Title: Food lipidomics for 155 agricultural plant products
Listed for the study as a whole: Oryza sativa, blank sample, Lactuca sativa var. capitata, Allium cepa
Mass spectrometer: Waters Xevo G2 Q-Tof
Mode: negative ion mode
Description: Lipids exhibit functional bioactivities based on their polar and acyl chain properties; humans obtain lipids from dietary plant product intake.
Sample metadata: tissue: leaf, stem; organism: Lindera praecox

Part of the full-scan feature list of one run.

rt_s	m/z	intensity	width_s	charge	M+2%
180	823.474	3.8e2	2	-	-
180	336.257	2.9e2	2	-	-
180	838.534	2.4e2	2	-	-
180	950.506	2.1e2	4	-	-
180	787.501	6.6e2	4	-	-
180	645.400	3.5e2	1	-	-
180	585.378	3.1e2	2	-	-
180	936.562	2.7e2	2	1	-
180	322.717	2.4e2	1	-	-
180	519.368	2.4e2	3	-	-
181	467.283	5.5e2	3	-	-
181	693.437	2.5e2	2	-	-
181	848.500	2.0e2	2	-	-
181	195.810	5.3e2	2	-	-
181	530.422	5.1e2	2	-	-
181	371.238	3.6e2	2	-	-
181	137.012	2.4e2	2	-	-
181	274.262	6.5e2	3	-	-
181	527.411	4.2e2	3	-	-
181	142.881	2.5e2	4	-	-
181	639.468	1.4e2	2	-	-
181	671.464	5.4e2	3	-	-
181	859.540	2.6e2	3	-	-
181	134.895	1.6e2	2	-	-
182	437.365	3.8e2	3	-	-
182	838.522	2.6e2	3	-	-
182	159.975	1.9e2	6	-	-
182	929.592	4.1e2	2	-	-
182	195.813	3.3e2	2	-	-
182	219.848	4.8e2	9	-	-
182	928.591	2.0e2	4	-	-
182	526.419	2.7e2	2	-	-
183	219.843	5.8e2	5	-	-
183	512.369	3.1e2	2	-	-
183	850.491	2.9e2	2	-	-
183	665.480	2.1e2	5	-	-
183	106.042	2.1e2	2	-	-
183	381.261	5.7e2	2	-	-
183	834.500	4.8e2	1	-	-
183	121.038	2.1e2	2	-	-
183	555.440	5.7e2	3	-	-
183	318.256	2.2e2	2	-	-
184	481.391	3.6e2	4	-	-
184	299.200	5.8e2	2	-	-
184	337.311	4.5e2	3	-	-
184	381.301	4.4e2	3	-	-
184	556.458	4.0e2	2	-	-
184	142.885	3.3e2	3	-	-
184	513.373	3.2e2	2	-	-
184	841.540	5.8e2	4	-	-
184	199.808	2.7e2	2	-	-
184	137.010	1.8e2	3	-	-
184	695.464	4.3e2	4	-	-
184	101.933	3.4e2	2	-	-
184	447.349	3.1e2	2	-	-
184	965.555	2.3e2	1	-	-
185	195.809	3.9e2	2	-	-
185	843.543	3.9e2	3	-	-
185	825.478	3.8e2	4	-	-
185	322.713	3.5e2	2	-	-
185	615.461	3.3e2	5	-	-
185	115.921	2.0e2	2	-	-
185	531.435	3.3e2	2	-	-
185	144.880	3.0e2	2	-	-
185	669.446	2.2e2	2	-	-
185	130.042	1.8e2	3	-	-
185	543.407	4.9e2	1	-	-
185	859.562	4.5e2	4	-	-
185	363.282	1.8e2	3	-	-
185	835.503	1.4e2	2	-	-
186	671.465	5.7e2	13	1	-
186	197.810	3.4e2	2	-	-
186	398.334	2.6e2	3	-	-
186	842.551	5.6e2	7	-	-
186	433.331	4.0e2	5	-	-
186	447.090	2.3e2	2	-	-
186	681.411	5.1e2	2	1	-
186	823.458	2.0e2	1	-	-
186	462.374	1.9e2	4	-	-
187	433.339	2.7e2	5	-	-
187	812.467	2.5e2	1	-	-
187	696.460	1.5e2	3	-	-
187	811.460	2.9e2	3	-	-
187	642.470	1.4e2	3	-	-
187	136.055	2.0e2	6	-	-
188	816.532	8.0e2	3	-	-
188	632.206	7.3e2	4	-	-
188	670.182	5.9e2	5	-	-
188	554.436	5.5e2	4	-	-
188	641.483	4.6e2	5	-	-
188	788.509	3.6e2	4	-	-
188	324.712	2.3e2	4	-	-
189	571.436	7.5e2	6	-	-
189	834.540	3.4e2	5	-	-
189	634.221	2.8e2	2	-	-
189	695.455	2.1e2	3	-	-
189	180.840	7.6e2	11	-	-
189	718.440	5.3e2	5	-	-
189	570.341	3.9e2	4	-	-
189	607.261	3.7e2	5	-	-
189	510.358	2.3e2	4	-	-
190	780.444	2.2e2	6	-	-
191	817.547	4.8e2	4	-	-
191	101.937	4.5e2	6	-	-
191	121.040	2.1e2	8	-	-
192	123.055	2.4e2	8	-	-
192	136.048	1.4e2	5	-	-
192	937.406	7.2e2	6	-	-
192	134.897	1.9e2	10	-	-
193	195.811	4.7e2	7	-	-
193	573.456	3.7e2	3	-	-
194	834.552	5.6e2	7	-	-
194	465.364	7.2e2	7	-	-
194	197.808	6.6e2	6	-	-
194	667.490	4.4e2	6	-	-
194	134.892	2.0e2	6	-	-
195	818.567	4.8e2	7	-	-
195	510.342	4.6e2	7	-	-
195	922.456	3.8e2	5	-	-
195	696.470	2.6e2	9	-	-
195	199.809	2.0e2	7	-	-
196	599.394	4.7e2	4	-	-
196	273.151	3.4e2	6	-	-
196	134.034	2.4e2	6	-	-
197	531.371	2.3e2	6	-	-
197	124.050	2.2e2	5	-	-
198	567.371	3.1e2	3	-	-
198	590.444	7.7e2	2	-	-
198	322.713	4.1e2	4	-	-
198	142.883	3.3e2	5	-	-
198	632.218	3.0e2	2	-	-
198	610.393	3.0e2	7	-	-
198	459.351	2.6e2	3	-	-
198	624.414	1.6e2	5	-	-
199	508.413	6.8e2	5	-	-
199	557.457	7.6e2	3	-	-
199	570.423	4.9e2	3	1	-
199	501.354	3.6e2	3	-	-
199	531.431	2.8e2	8	-	-
199	592.430	2.4e2	2	-	-
199	509.340	2.4e2	2	-	-
199	395.351	7.8e2	2	-	-
199	829.485	7.5e2	4	-	-
199	656.220	2.1e2	2	-	-
199	569.423	7.7e2	4	-	-
199	1072.635	2.3e2	3	-	-
199	603.422	1.6e2	2	-	-
200	381.337	7.2e2	4	-	-
200	643.492	4.7e2	2	-	-
200	451.405	1.7e2	2	-	-
200	716.458	3.7e2	2	-	-
200	107.023	2.4e2	2	-	-
200	654.238	1.8e2	3	-	-
200	219.847	2.3e2	3	-	-
200	672.469	2.0e2	3	-	-
200	643.426	2.0e2	6	-	-
200	464.383	5.8e2	2	-	-
200	508.406	4.0e2	1	-	-
200	197.808	2.8e2	9	-	-
200	912.588	1.8e2	3	-	-
201	715.456	5.2e2	3	-	-
201	816.530	4.2e2	3	-	-
201	109.042	7.7e2	4	-	-
201	486.429	8.1e2	3	-	-
201	1144.644	6.5e2	3	-	-
201	474.360	4.8e2	3	-	-
201	101.933	3.0e2	7	-	-
201	331.226	2.9e2	3	-	-
201	200.858	2.8e2	1	-	-
201	199.803	5.6e2	1	-	-
201	397.362	3.3e2	4	-	-
201	673.457	2.7e2	3	-	-
202	191.021	3.3e2	7	-	-
202	307.223	3.0e2	8	-	-
203	907.488	5.2e2	6	-	-
203	983.364	2.4e2	3	-	-
204	651.451	2.9e2	4	-	-
204	1188.848	2.0e2	4	-	-
205	638.429	7.8e2	6	-	-
205	660.441	3.4e2	6	-	-
205	107.025	2.5e2	6	-	-
206	461.367	6.4e2	7	-	-
206	299.196	4.3e2	11	-	-
207	573.449	5.9e2	5	-	-
207	533.417	2.0e2	9	-	-
208	671.466	4.9e2	6	-	-
208	829.484	4.4e2	3	-	-
208	533.406	2.9e2	4	-	-
208	695.461	6.3e2	7	-	-
208	144.882	2.2e2	6	-	-
212	1000.567	8.3e2	8	-	-
214	972.548	7.0e2	8	-	-
218	521.424	4.0e2	9	-	-
218	671.458	2.9e2	10	-	-
218	144.879	1.9e2	10	-	-
220	693.458	4.0e2	9	-	-
220	299.199	3.5e2	20	-	-
220	443.354	2.6e2	8	-	-
222	307.228	3.3e2	9	-	-
222	335.262	3.3e2	7	-	-
